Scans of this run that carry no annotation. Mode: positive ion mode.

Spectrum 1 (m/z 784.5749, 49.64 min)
184.0147  100
185.0411  34
186.0905  7
203.0233  2
262.0377  5
501.1796  12
502.7584  3
503.3930  2
555.6862  1
566.3682  2
577.6324  4
600.6116  2
601.6598  2
686.4639  3
697.6467  2
725.5505  18
726.4166  2
766.2562  4

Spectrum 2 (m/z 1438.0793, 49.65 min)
706.5641  100
707.5913  11
708.7168  3
720.6050  13
721.6874  2
730.5986  10
731.6084  12
732.5944  100
733.5282  3
734.5397  2
744.7157  2
745.6381  2
746.6340  15
889.6515  6
890.6814  3
915.6625  7
917.7067  2
1379.1471  5

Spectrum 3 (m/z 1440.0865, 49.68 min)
706.5817  85
707.6036  91
708.5830  24
720.6364  14
721.6277  14
732.6638  85
733.6155  100
734.6050  41
746.6219  10
747.6470  16
748.6340  6
889.6854  4
890.6431  7
915.6292  4
916.6746  8
917.6528  3
1380.0792  8
1381.1549  6

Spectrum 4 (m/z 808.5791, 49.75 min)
183.9927  100
185.0562  15
186.1358  7
524.1871  4
525.2704  6
568.6118  3
625.5223  3
626.7178  5
628.7048  23
630.6451  3
632.6980  4
646.7450  3
669.6450  5
709.4670  4
710.5532  23
749.3734  6
773.0327  4
790.6453  12

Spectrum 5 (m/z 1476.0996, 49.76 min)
704.6709  2
706.5675  82
707.6392  3
720.6346  11
732.6349  24
733.6658  2
743.9064  3
744.6093  23
746.5900  5
758.7420  3
768.5548  4
770.5542  100
784.7281  12
889.6385  5
953.7777  5
954.6788  3
955.7290  2
1417.1632  5

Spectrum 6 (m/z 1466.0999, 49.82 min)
706.7404  2
732.6572  83
733.5928  100
734.5953  29
746.6218  14
747.6462  14
748.7726  3
760.6880  2
818.7770  2
915.8915  4
916.7352  7
917.7286  2
1406.1517  4
1407.1522  3

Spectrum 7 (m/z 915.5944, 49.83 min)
127.0675  5
157.9162  5
176.8917  5
184.0730  100
200.1248  5
201.0962  5
217.1947  7
221.7669  5
230.9787  5
297.2581  14
315.2675  19
341.3048  37
371.2940  31
452.3971  6
655.5625  27
730.9121  5

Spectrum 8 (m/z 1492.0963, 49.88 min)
706.7982  19
707.7394  12
708.6705  15
732.5889  80
733.6084  29
734.8451  27
746.7892  11
757.6203  13
758.5975  33
759.6154  42
760.6736  100
774.7412  17
783.7690  11
784.7708  20
785.8212  14
786.9243  12
800.6604  12
1431.9048  14

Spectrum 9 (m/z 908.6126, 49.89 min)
193.0836  18
325.2359  51
347.1172  23
360.1166  29
388.9835  34
428.9693  80
535.5491  20
536.5655  39
580.4296  47
629.4608  39
690.5737  33
768.6190  55
809.6627  69
848.8610  53
849.9603  53
862.7554  26
884.1908  18
891.1337  100

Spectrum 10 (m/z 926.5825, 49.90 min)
264.3306  45
283.1766  74
371.2736  37
584.5829  65
587.2970  39
602.8184  50
614.4206  37
643.3988  70
666.7013  100
718.6461  64
732.6122  36
741.6313  41
764.6964  43
866.4056  35
867.8650  51
891.1831  48
908.8190  83
910.0256  41

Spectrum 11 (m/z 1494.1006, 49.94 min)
706.4869  11
732.6850  100
733.6775  80
734.6967  20
746.5911  6
747.6154  7
748.7566  9
760.6503  99
761.5879  91
762.6870  46
774.7240  12
776.7123  10
788.7681  9
915.7509  9
944.9695  8
1127.6613  18
1434.2117  8
1435.4951  8

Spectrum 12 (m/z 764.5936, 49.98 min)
124.9997  2
184.0730  100
337.2727  1
339.2887  6
623.5025  12
666.4587  12

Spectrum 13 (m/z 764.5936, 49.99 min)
184.0147  60
255.2993  2
479.3564  1
480.3443  4
524.5024  4
526.3134  1
577.5692  1
579.7864  2
623.5201  100
650.0839  1
665.4739  1
666.5403  73
705.6617  3
746.5646  3

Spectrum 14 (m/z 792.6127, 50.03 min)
184.0956  30
185.1047  4
219.1526  6
412.2993  6
423.2967  3
491.1199  9
498.4666  10
540.5541  5
594.5206  6
609.5485  25
620.8104  9
639.0957  4
733.6030  100
734.4727  5
736.6108  7
756.7736  3
774.7042  8
775.8656  7

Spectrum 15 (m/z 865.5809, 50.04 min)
269.3318  25
417.7772  18
431.1352  55
446.3749  15
482.6524  66
547.8108  17
635.1500  14
658.8880  30
660.4944  18
687.7910  44
765.3767  26
782.4835  100
824.4443  30

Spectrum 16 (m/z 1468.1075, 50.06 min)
732.6003  31
733.6444  87
734.6283  100
735.6259  63
736.6104  15
746.6469  4
747.6562  14
748.7125  14
749.6628  12
750.6404  2
819.8607  3
858.6228  2
916.7015  4
917.6129  7
918.7120  7
919.7522  2
1408.0605  5
1409.1536  7

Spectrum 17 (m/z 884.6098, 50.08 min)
176.0015  14
291.0484  18
334.9059  14
365.4245  23
403.7879  12
483.2541  41
502.8071  11
520.5969  14
564.2675  20
624.5662  54
626.0319  11
693.5088  19
702.6769  74
802.5394  20
827.9668  82
843.4697  100
865.4927  20
868.3309  43

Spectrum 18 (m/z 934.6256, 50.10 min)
307.1917  19
309.3380  18
629.7456  100
640.5733  12
649.5058  10
652.2460  11
692.7914  15
732.7062  24
743.3108  10
754.5547  15
794.5574  19
800.6136  12
852.7375  14
875.6436  16
876.6775  11
879.0001  20
916.6256  39
917.7970  15

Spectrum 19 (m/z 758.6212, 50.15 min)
183.9803  100
184.9976  6
186.0686  4
280.9764  5
364.1284  2
429.0795  2
503.1670  1
520.6505  1
522.6187  1
538.6005  2
575.4716  3
682.5677  16
698.4625  2
699.6824  7
700.6637  13
740.2959  2
742.0637  2
743.2196  1

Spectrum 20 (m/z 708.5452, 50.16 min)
124.9997  2
184.0730  100
185.0766  26
186.0774  12

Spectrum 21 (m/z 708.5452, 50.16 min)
184.0107  100
184.9747  32
186.0113  17
690.5396  2

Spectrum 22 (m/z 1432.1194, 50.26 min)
641.5687  50
668.6764  86
690.6992  37
691.6584  39
700.6614  86
716.5593  100
717.6525  40
718.6578  59
727.9362  87
728.7506  27
729.8323  38
730.7542  43
732.5391  36
758.7938  29
1327.2512  47
1373.6976  36
1380.9509  46
1415.0424  66

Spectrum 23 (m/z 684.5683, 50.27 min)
95.0855  2
109.1010  1
252.2682  13
253.2717  15
254.2751  5
256.2630  2
257.2662  2
258.2696  1
264.2682  94
265.2716  100
266.2750  39
282.2789  10
283.2822  12
284.2857  4
504.5083  1
505.5182  1
506.5186  3

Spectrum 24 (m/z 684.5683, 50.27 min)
254.2267  2
256.2513  4
264.2433  47
265.2926  51
266.2757  22
283.2409  2
490.7236  2
492.4378  4
502.5296  23
503.5633  44
504.4987  100
505.3773  4
520.4410  7
521.5118  10
522.5683  28
523.1730  2
524.6345  2
625.2220  2

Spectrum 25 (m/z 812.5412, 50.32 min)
184.0593  99
354.2783  16
469.3669  87
473.3536  23
547.5282  16
574.3073  23
590.2596  34
605.7512  17
627.4606  33
714.6965  25
735.3385  36
753.4427  100
754.5833  14
769.4399  13
793.3228  20
794.3812  35
795.0107  36
808.4404  14

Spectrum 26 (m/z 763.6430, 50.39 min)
112.1060  1
131.8680  2
133.0752  2
184.0730  44
185.0763  4
186.0773  4
194.8487  2
271.3170  2
325.1592  6
343.1684  3
358.1169  2
478.3206  2
521.0480  2
578.5201  13
665.4551  100

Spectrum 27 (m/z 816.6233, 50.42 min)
184.1558  100
185.0274  26
313.0461  36
452.2740  27
488.5073  33
541.8074  36
562.1398  41
617.4007  22
623.9614  24
633.5364  29
642.4460  29
648.4701  20
679.5121  26
688.0461  32
718.7001  57
755.4698  35
798.5211  53
799.6010  58

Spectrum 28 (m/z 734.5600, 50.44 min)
184.0579  100
185.0313  27
186.0479  11
482.4626  2

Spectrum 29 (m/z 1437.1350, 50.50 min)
678.6450  2
703.7365  2
704.8212  5
705.6366  65
719.6873  4
732.5684  100
733.4695  4
746.6528  9
758.6359  2
835.8019  2
888.6946  3
914.6986  2
915.6769  86
916.7430  7
1254.0603  1
1377.9709  2

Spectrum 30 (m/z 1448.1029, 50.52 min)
690.5447  28
705.5471  3
714.6750  12
715.7610  22
716.5925  100
729.6617  3
730.6703  4
732.5975  66
733.4924  11
742.6536  10
746.6022  12
758.5724  20
772.7572  4
801.7924  3
915.7191  6
925.7017  3
941.6809  3
1389.1614  6

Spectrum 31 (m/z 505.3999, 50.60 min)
252.9401  45
270.8068  12
350.8854  7
354.9637  22
446.3385  100
488.1304  54
493.2454  18

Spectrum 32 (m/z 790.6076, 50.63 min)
183.9787  100
184.9264  2
282.3301  3
307.2386  2
506.3002  4
524.3552  9
577.6115  2
591.3619  2
598.8388  4
603.7747  5
604.7621  5
605.5212  22
610.6734  6
628.8625  2
649.7051  4
663.5659  2
692.5961  12
731.4537  2

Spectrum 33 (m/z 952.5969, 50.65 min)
262.1943  15
264.2061  7
385.3035  4
464.2744  3
515.2213  10
541.3131  6
598.8033  17
610.6838  100
612.6650  10
621.0754  3
628.8546  67
629.8128  16
648.2719  4
821.1819  3
892.6724  5
934.1614  7
935.0626  12

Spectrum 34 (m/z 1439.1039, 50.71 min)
705.6607  29
706.6440  94
707.5919  55
720.6085  14
721.7103  7
732.6296  100
733.6807  90
734.6968  18
746.6051  13
747.7026  12
748.6754  3
889.9331  5
915.7625  27
916.7046  44
917.6600  16
918.2827  2
1379.1345  5
1380.0365  4

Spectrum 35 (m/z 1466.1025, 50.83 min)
706.6655  8
707.7052  11
732.6335  74
733.6200  100
734.6075  25
746.6923  12
747.6312  17
748.7055  4
758.7015  9
759.6144  16
760.6735  6
915.7439  3
916.6511  6
917.7712  3
942.7557  4
943.7173  3
1406.1328  4
1407.1353  3

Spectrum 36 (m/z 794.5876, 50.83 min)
104.1066  1
124.9994  2
184.0730  100
185.0766  12
186.0777  6
611.4105  12

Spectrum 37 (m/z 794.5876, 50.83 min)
184.1671  100
184.8679  5
223.9156  9
237.0547  11
375.1234  8
479.1481  21
505.6020  9
538.6036  20
579.6581  10
586.6692  17
611.4836  83
612.4852  21
614.7554  12
652.5121  15
662.5924  15
735.6102  63
751.6338  10
787.2712  5

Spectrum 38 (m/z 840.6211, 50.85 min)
184.0994  70
387.3065  24
456.3727  14
476.4078  19
486.2756  15
502.3471  15
504.4246  44
558.3053  19
575.4725  20
586.2576  25
655.6654  100
699.5343  48
780.6816  35
781.5341  27
796.8705  20
822.6178  33
823.6927  25
840.6255  36

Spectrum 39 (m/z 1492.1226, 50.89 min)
732.6265  76
733.6262  92
734.6066  19
746.6404  11
747.6356  13
748.6849  2
758.6386  80
759.6238  100
760.6401  23
772.7300  13
773.6658  15
774.7384  3
915.6973  3
916.7317  6
941.7996  4
942.6934  8
1432.2346  9
1433.1224  3

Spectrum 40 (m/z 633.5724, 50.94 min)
135.1348  12
161.0791  9
177.1772  14
267.3306  14
268.2983  10
269.2490  20
274.2519  16
291.3401  56
292.3034  66
293.2419  29
330.1888  13
347.3042  27
348.2618  97
349.2335  100
350.2739  13
559.7094  34
576.6462  10
577.7448  18

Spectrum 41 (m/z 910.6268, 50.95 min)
184.0200  14
282.7883  10
399.1992  11
513.2877  10
516.5123  14
547.4768  9
552.2561  24
593.3217  10
649.5971  18
650.6533  23
651.4491  29
728.5697  18
828.5558  16
829.6118  23
851.6119  60
852.6355  10
864.6387  35
910.6163  100

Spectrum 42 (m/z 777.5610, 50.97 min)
184.0729  100
185.0766  17
255.2822  5
282.0040  4
334.8145  4
364.0724  4
409.0464  4
476.3131  8
504.3436  12
530.2660  4
556.1471  5
611.4142  4
667.2385  13
679.4715  12

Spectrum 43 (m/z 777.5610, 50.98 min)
198.0931  8
550.2103  7
592.7477  36
605.6968  11
679.6218  100
683.3875  28
721.8898  23
748.2823  14

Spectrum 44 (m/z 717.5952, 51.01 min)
184.0715  100
226.1604  5
379.2214  8
453.2674  11
509.4843  10
518.3210  6
660.6864  19
697.6766  22

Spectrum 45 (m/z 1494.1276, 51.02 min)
732.6337  39
733.6595  79
734.6279  99
735.6259  49
736.6450  41
747.6927  13
748.6349  15
758.6168  71
759.6287  77
760.6187  100
761.6425  66
762.6934  16
772.6830  12
773.6321  11
774.7223  13
775.7358  8
1434.1292  9
1435.0558  9

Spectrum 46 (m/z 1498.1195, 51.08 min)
716.6139  5
732.6163  54
733.6242  19
740.6125  17
741.6006  5
746.6088  10
747.7313  4
758.6626  14
759.6865  5
766.6144  100
767.6346  36
772.6702  3
780.6326  10
781.6672  4
782.5895  6
915.6838  6
949.7882  3
1439.0847  5

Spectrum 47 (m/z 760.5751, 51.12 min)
184.0614  100
185.0405  28
186.0327  11

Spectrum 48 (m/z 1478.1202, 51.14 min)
717.7147  7
718.6930  17
719.6180  13
720.6221  79
732.7238  12
733.7271  6
734.7032  12
746.6817  8
758.5866  100
759.6239  23
760.6418  15
772.6633  15
773.6592  3
903.7256  4
941.6847  12
942.7198  13
943.6670  11
1419.2083  6

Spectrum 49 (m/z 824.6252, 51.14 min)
184.0730  100
207.9974  12
280.2794  3
335.3674  4
343.7815  4
417.2508  4
467.1766  4
470.6645  4
499.8839  4
557.3810  4
640.4214  6
641.4267  20
718.0546  3

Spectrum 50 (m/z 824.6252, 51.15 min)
184.0895  20
375.1977  4
535.3055  5
639.5823  100
640.7382  13
641.5756  32
658.3236  3
711.7010  5
726.6337  6
736.6592  4
737.5121  4
764.9391  7
765.6282  32
766.5314  4
788.7498  8
806.8885  10
807.6931  4
824.6373  31

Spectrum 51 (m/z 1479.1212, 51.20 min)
720.6389  91
721.6421  100
722.7148  14
732.7388  7
733.7031  12
734.6492  14
735.6898  14
746.6972  6
747.6553  11
748.6488  6
758.6034  90
759.5872  97
760.6292  28
772.6348  17
773.7395  18
942.7214  11
1226.0317  4
1419.9882  10

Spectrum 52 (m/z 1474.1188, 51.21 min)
706.5739  4
714.5620  13
715.6621  15
716.5733  100
730.7527  6
732.5739  12
733.5591  5
740.6455  4
741.6413  4
742.6494  15
758.5985  71
759.6148  12
760.6785  5
766.7951  4
767.6837  5
772.7106  15
941.6860  10
1415.2561  6

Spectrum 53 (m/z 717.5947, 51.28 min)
184.0301  100
185.0124  10
377.4156  1
445.3740  1
576.5062  52
577.5906  5
674.4779  2
699.6134  11
700.7177  3
702.8680  2

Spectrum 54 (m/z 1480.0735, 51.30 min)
102.0161  4
123.0218  4
124.9993  4
179.9061  4
184.0729  100
185.0766  13
256.2353  4
281.3262  4
456.0305  4
470.3835  5
611.8831  4
861.0942  4
1102.5021  4
1234.2639  4
1261.4915  5
1262.9791  7
1268.5022  7
1297.1686  13

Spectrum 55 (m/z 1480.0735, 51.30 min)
716.7432  55
720.6296  36
721.6578  70
722.7108  100
723.6373  30
724.7308  15
734.7179  14
748.5924  12
758.6346  56
759.6254  74
760.6323  62
761.7323  45
762.6293  13
766.6276  43
774.6924  19
1227.0708  12
1227.9631  13
1423.3257  22

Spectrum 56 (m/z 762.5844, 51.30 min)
104.1069  2
124.9997  6
127.0040  1
184.0730  100
185.0767  16
186.0773  17
187.0811  4

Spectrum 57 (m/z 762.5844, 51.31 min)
166.0760  1
183.9544  100
185.0638  14
185.9947  15
187.0396  2
450.3782  1
502.1154  1
517.6101  1
523.5385  1
577.5437  3
664.5441  3
703.5114  8
719.6404  1
744.6549  6

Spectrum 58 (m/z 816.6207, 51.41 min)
184.0890  10
309.3120  10
339.3599  3
462.0480  3
527.1660  6
629.5463  12
630.7593  29
631.6892  100
675.7771  22
697.6266  21
718.6360  54
754.7018  6
755.6665  15
757.3436  77
758.5918  29
799.1427  14

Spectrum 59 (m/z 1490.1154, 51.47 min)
730.6359  2
732.5817  97
733.7214  1
746.6062  13
758.6053  100
759.5023  4
772.6191  16
817.7434  1
843.8242  2
882.4884  1
915.6140  6
941.6649  6
1431.1917  4

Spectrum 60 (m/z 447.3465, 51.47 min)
141.1193  53
149.0906  3
167.0317  1
286.1878  4
289.1253  100
290.0954  1
307.1979  45
329.9534  1
391.2851  5
391.9493  2
406.1942  3
429.3411  6
431.1411  5
439.2631  7

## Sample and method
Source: Homo sapiens
Instrument: LTQ Orbitrap Velos
Strain: Calu-3
Material: cultured lung cells, lipid extract
Extract: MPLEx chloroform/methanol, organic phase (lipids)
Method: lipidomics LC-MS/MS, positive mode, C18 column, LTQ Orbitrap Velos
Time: 48 h
Treatment: mock infection
Data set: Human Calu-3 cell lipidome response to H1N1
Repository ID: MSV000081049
